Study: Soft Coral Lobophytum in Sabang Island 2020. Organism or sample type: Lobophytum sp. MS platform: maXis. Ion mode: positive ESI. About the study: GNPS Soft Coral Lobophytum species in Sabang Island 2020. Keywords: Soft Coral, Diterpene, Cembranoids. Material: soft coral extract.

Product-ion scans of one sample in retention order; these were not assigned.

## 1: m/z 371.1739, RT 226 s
188.023;10,
311.150;8,
325.129;100,
326.132;15,
339.146;28,
353.164;5,
369.160;4,
371.174;26

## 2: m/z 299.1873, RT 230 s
105.039;65,
107.055;68,
119.057;86,
131.058;70,
133.074;71,
143.059;61,
145.075;97,
157.077;74,
159.092;61,
175.089;100

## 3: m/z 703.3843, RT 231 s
311.150;11,
325.130;14,
353.163;28,
354.169;16,
355.178;100,
356.182;22,
357.194;41,
371.174;50,
372.177;10,
373.189;13

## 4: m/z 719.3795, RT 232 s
311.150;28,
325.130;20,
339.147;19,
353.163;28,
354.169;31,
355.176;20,
371.174;100,
372.177;23,
373.189;25,
387.206;45

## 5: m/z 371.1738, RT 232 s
188.023;34,
202.039;24,
245.062;21,
257.063;44,
297.134;17,
311.149;33,
325.130;67,
339.146;100,
340.150;16,
371.173;24

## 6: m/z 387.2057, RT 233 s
124.993;17,
285.169;74,
286.173;12,
327.182;4,
387.205;100

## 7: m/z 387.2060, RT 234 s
124.993;20,
285.168;74,
286.172;10,
327.182;4,
385.189;4,
387.206;100

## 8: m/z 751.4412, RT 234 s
285.169;15,
357.194;4,
371.174;5,
385.190;9,
387.206;100,
388.209;26,
389.186;5,
389.216;7,
401.221;7,
403.200;7

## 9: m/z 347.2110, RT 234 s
105.039;100,
107.056;76,
119.057;89,
131.058;87,
133.074;84,
143.059;75,
145.076;94,
157.077;73,
159.093;82,
347.208;73

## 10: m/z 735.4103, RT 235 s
285.168;13,
355.178;18,
357.193;29,
359.208;29,
371.174;31,
373.189;19,
385.191;17,
387.206;100,
388.210;23,
403.200;14

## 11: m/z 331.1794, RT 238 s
93.037;77,
105.039;100,
107.055;82,
119.057;89,
131.058;80,
133.074;99,
145.076;97,
149.071;74,
157.077;89,
169.079;76

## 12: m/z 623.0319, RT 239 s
331.942;9,
393.963;16,
415.966;10,
455.981;14,
475.989;16,
477.984;30,
540.003;81,
541.007;10,
558.015;23,
623.032;100

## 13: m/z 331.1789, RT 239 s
105.039;95,
107.055;85,
119.057;91,
131.058;72,
133.074;83,
143.059;80,
145.076;100,
157.076;89,
159.093;74,
171.095;82

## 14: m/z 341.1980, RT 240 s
105.040;7,
109.070;4,
119.058;6,
131.058;6,
133.073;4,
157.074;5,
159.096;5,
183.094;4,
339.182;11,
341.198;100

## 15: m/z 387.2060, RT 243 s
124.992;26,
285.169;100,
286.172;13,
387.206;100

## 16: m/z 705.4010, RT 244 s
285.169;18,
343.214;100,
344.218;18,
354.170;21,
355.178;53,
357.194;55,
359.207;19,
371.173;43,
387.206;100,
388.209;19

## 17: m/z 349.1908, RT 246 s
105.039;82,
107.055;100,
119.056;96,
121.073;93,
131.058;83,
133.074;96,
145.075;95,
159.093;94,
195.096;94,
255.157;80

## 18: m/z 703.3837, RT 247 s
341.198;26,
355.178;100,
356.182;22,
357.194;39,
369.159;28,
371.174;63,
371.209;57,
373.225;22,
385.190;45,
387.206;48

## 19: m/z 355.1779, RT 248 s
93.036;8,
105.039;6,
107.054;7,
119.056;7,
131.059;6,
145.075;9,
173.074;5,
339.182;6,
353.162;10,
355.178;100

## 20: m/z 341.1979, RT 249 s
105.039;18,
119.058;21,
145.075;19,
149.071;44,
159.056;20,
161.073;30,
173.110;22,
283.191;19,
323.186;25,
341.198;100

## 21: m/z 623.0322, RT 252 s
393.963;15,
413.971;10,
415.966;11,
455.983;14,
475.989;16,
477.985;29,
540.004;77,
541.006;8,
558.014;24,
623.032;100

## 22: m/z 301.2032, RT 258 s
105.039;85,
107.055;92,
119.057;75,
133.074;83,
145.075;100,
149.071;90,
157.077;77,
159.093;75,
163.088;80,
175.089;80

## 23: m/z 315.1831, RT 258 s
105.039;93,
107.055;79,
119.056;96,
131.058;81,
143.060;73,
145.075;100,
157.076;94,
159.093;71,
169.078;69,
171.094;72

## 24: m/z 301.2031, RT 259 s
105.039;96,
107.055;68,
119.057;96,
131.058;70,
133.074;86,
145.075;95,
149.071;76,
157.077;78,
159.093;77,
175.090;100

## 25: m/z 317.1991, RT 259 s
105.039;93,
107.055;85,
119.057;100,
131.058;76,
133.074;80,
143.059;76,
145.075;98,
149.071;71,
157.077;91,
159.093;83

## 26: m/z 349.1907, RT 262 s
105.039;60,
107.055;50,
109.035;52,
119.057;53,
133.074;88,
147.055;47,
149.071;64,
151.087;58,
161.072;100,
165.067;94

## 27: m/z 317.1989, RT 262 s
93.038;68,
105.039;92,
107.055;81,
119.057;88,
121.072;82,
133.074;82,
145.075;100,
149.071;78,
157.077;88,
159.092;82

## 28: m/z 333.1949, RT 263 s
105.039;78,
107.055;94,
119.057;89,
123.052;94,
133.074;100,
145.075;84,
149.071;98,
157.077;72,
159.093;77,
161.072;71

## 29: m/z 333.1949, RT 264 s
105.039;72,
107.055;72,
119.057;82,
123.052;100,
131.058;63,
133.073;66,
145.075;77,
149.071;78,
159.092;63,
171.095;62

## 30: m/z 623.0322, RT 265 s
331.943;8,
393.962;16,
413.972;10,
415.965;10,
455.982;15,
475.988;17,
477.985;30,
540.004;78,
558.016;23,
623.032;100

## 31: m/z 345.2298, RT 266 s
105.039;9,
107.055;8,
119.056;9,
131.058;7,
133.074;10,
145.076;8,
157.077;10,
159.093;9,
343.213;7,
345.230;100

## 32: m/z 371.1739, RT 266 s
93.038;6,
119.057;12,
131.058;7,
145.074;9,
159.093;7,
199.052;6,
297.134;7,
341.200;6,
355.178;6,
369.195;100

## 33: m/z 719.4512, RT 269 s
369.195;12,
370.199;4,
371.211;100,
372.214;23,
373.220;4

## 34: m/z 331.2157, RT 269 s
105.039;76,
119.057;62,
131.058;39,
133.074;100,
143.060;44,
145.075;48,
157.077;42,
159.093;50,
161.073;53,
171.094;51

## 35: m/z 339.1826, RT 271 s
93.040;8,
105.039;16,
119.056;11,
133.075;12,
145.076;15,
149.072;14,
185.112;10,
297.203;9,
337.167;36,
339.182;100

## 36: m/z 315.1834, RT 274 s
105.039;42,
119.056;40,
121.073;38,
131.058;40,
133.074;36,
145.075;38,
149.071;50,
157.077;36,
163.052;36,
177.069;100

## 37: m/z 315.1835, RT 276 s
105.039;93,
107.055;83,
119.057;99,
131.058;71,
133.074;86,
145.075;100,
147.055;66,
147.091;68,
157.077;82,
159.093;78

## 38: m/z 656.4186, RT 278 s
301.203;4,
331.184;4,
337.167;27,
338.173;5,
339.182;10,
341.198;100,
342.202;16,
375.176;5,
393.187;8

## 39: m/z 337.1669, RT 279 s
81.036;28,
93.038;37,
105.039;37,
107.055;37,
121.072;28,
131.057;28,
145.075;30,
173.110;29,
175.088;27,
337.167;100

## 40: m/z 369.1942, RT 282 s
107.055;9,
119.055;7,
133.075;8,
145.076;7,
147.091;6,
149.071;8,
151.087;6,
165.066;6,
367.179;9,
369.194;100

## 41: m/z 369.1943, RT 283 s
105.039;4,
107.056;5,
121.071;5,
131.058;4,
133.075;5,
145.075;6,
149.071;5,
161.071;5,
367.178;5,
369.195;100

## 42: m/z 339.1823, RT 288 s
79.020;1,
107.055;2,
109.071;1,
119.057;2,
121.073;1,
135.088;1,
145.079;1,
147.093;2,
159.094;1,
339.182;100

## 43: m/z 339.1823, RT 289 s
81.034;1,
95.054;1,
105.039;1,
119.058;1,
131.058;1,
157.075;1,
159.091;1,
173.109;1,
199.128;1,
339.182;100

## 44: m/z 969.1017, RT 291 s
339.183;100,
340.186;18,
357.194;19,
494.284;8,
494.786;5,
652.390;40,
652.892;33,
653.393;17,
653.895;5,
655.397;8

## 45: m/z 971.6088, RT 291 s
339.183;100,
340.186;22,
341.194;5,
357.194;19,
358.198;4,
494.282;5,
652.389;17,
652.891;17,
653.393;8

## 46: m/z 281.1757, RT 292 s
105.039;40,
131.058;42,
143.059;41,
159.093;40,
169.079;47,
197.111;46,
211.092;58,
225.110;62,
239.126;54,
281.175;100

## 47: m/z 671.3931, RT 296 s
339.182;23,
341.198;17,
353.164;5,
355.179;50,
356.182;12,
357.194;21,
357.230;100,
358.234;18,
359.210;4,
359.243;6

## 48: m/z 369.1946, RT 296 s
91.021;1,
105.039;1,
109.071;1,
119.056;1,
133.074;1,
145.076;1,
147.091;1,
157.076;1,
171.094;1,
369.195;100

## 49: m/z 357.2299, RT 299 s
119.056;13,
131.059;12,
145.077;8,
147.055;7,
157.077;8,
159.093;12,
243.119;13,
255.119;9,
355.178;100,
357.230;55

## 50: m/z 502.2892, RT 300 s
91.022;18,
105.039;16,
119.056;21,
121.073;15,
129.028;15,
131.058;16,
133.074;15,
203.160;17,
361.264;100,
362.267;23

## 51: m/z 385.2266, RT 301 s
105.040;3,
107.056;3,
119.057;3,
133.074;3,
145.075;3,
159.093;3,
325.203;23,
326.206;4,
367.215;3,
385.227;100

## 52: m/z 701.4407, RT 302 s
325.203;4,
339.183;33,
340.187;7,
385.227;100,
386.230;26

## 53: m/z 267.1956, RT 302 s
145.075;37,
157.077;64,
159.093;48,
169.077;43,
171.094;41,
183.094;45,
185.110;45,
197.112;66,
211.128;78,
267.195;100

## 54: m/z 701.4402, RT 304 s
325.202;6,
339.182;43,
340.186;9,
369.195;4,
371.211;93,
372.215;15,
383.211;11,
385.227;100,
386.231;25,
387.206;18

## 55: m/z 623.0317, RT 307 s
393.963;17,
413.970;11,
415.965;9,
455.981;12,
475.989;15,
477.985;30,
540.004;78,
541.005;9,
558.015;28,
623.032;100

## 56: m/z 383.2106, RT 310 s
107.055;9,
119.057;9,
121.073;7,
135.089;7,
159.091;7,
161.072;8,
323.186;16,
341.198;11,
357.157;14,
383.211;100

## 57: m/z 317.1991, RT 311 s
93.038;77,
105.039;99,
107.055;82,
119.057;100,
131.058;79,
133.074;93,
145.075;80,
149.071;81,
159.093;82,
177.069;80

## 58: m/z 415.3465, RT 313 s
70.028;18,
115.057;100,
116.041;42,
116.059;10,
133.072;15,
158.056;9,
337.169;8,
379.322;9,
380.310;8,
398.323;7

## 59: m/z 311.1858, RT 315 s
105.039;11,
107.055;11,
119.057;11,
131.057;9,
157.076;12,
163.088;7,
179.067;11,
199.094;7,
211.127;8,
311.186;100

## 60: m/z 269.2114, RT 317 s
119.057;35,
145.075;45,
157.077;53,
159.093;54,
171.094;47,
173.110;40,
185.111;36,
199.128;53,
213.144;53,
269.211;100
